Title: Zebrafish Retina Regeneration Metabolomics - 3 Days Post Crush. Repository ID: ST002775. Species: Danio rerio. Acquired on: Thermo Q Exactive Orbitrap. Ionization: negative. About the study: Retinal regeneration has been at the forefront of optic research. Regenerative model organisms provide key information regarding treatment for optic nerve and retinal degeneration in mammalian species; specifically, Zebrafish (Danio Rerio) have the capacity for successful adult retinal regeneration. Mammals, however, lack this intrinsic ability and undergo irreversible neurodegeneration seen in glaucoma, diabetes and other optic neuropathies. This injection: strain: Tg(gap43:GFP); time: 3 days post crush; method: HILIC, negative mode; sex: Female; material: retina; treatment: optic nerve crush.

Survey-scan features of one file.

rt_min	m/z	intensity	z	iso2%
6.52	146.017	1.5e5	-	-
6.52	177.040	1.1e5	-	-
6.54	130.050	2.3e6	-	-
6.54	71.013	1.5e6	-	-
6.54	227.065	1.2e6	-	-
6.54	261.073	1.2e6	-	-
6.54	128.034	8.3e5	-	-
6.54	117.007	4.9e5	-	-
6.54	205.035	3.4e5	-	-
6.54	487.179	3.0e5	-	-
6.54	91.029	2.1e5	-	-
6.55	132.029	2.4e5	-	-
6.55	303.052	1.4e5	-	-
6.57	256.044	3.1e5	-	-
6.59	175.037	1.5e6	-	-
6.59	342.092	1.3e6	-	-
6.59	112.039	6.6e5	-	-
6.59	364.075	3.4e5	-	-
6.59	196.023	1.2e5	-	-
6.59	516.158	1.2e5	-	-
6.59	532.126	1.1e5	-	-
6.61	134.894	3.7e5	-	-
6.61	136.891	1.5e5	-	-
6.62	481.165	5.8e5	-	-
6.62	494.119	2.1e5	-	-
6.62	329.088	1.7e5	-	-
6.62	214.036	1.4e5	-	-
6.62	243.039	1.3e5	-	-
6.62	230.040	1.3e5	-	-
6.62	493.121	1.2e5	-	-
6.64	291.132	1.6e6	1	-
6.64	272.884	1.4e6	-	-
6.64	128.034	1.3e6	1	-
6.64	397.005	1.2e6	-	-
6.64	275.097	1.0e6	-	-
6.64	320.027	7.6e5	1	-
6.64	146.058	7.1e5	-	-
6.64	278.001	7.1e5	-	-
6.64	200.997	6.5e5	-	-
6.64	232.925	5.6e5	-	-
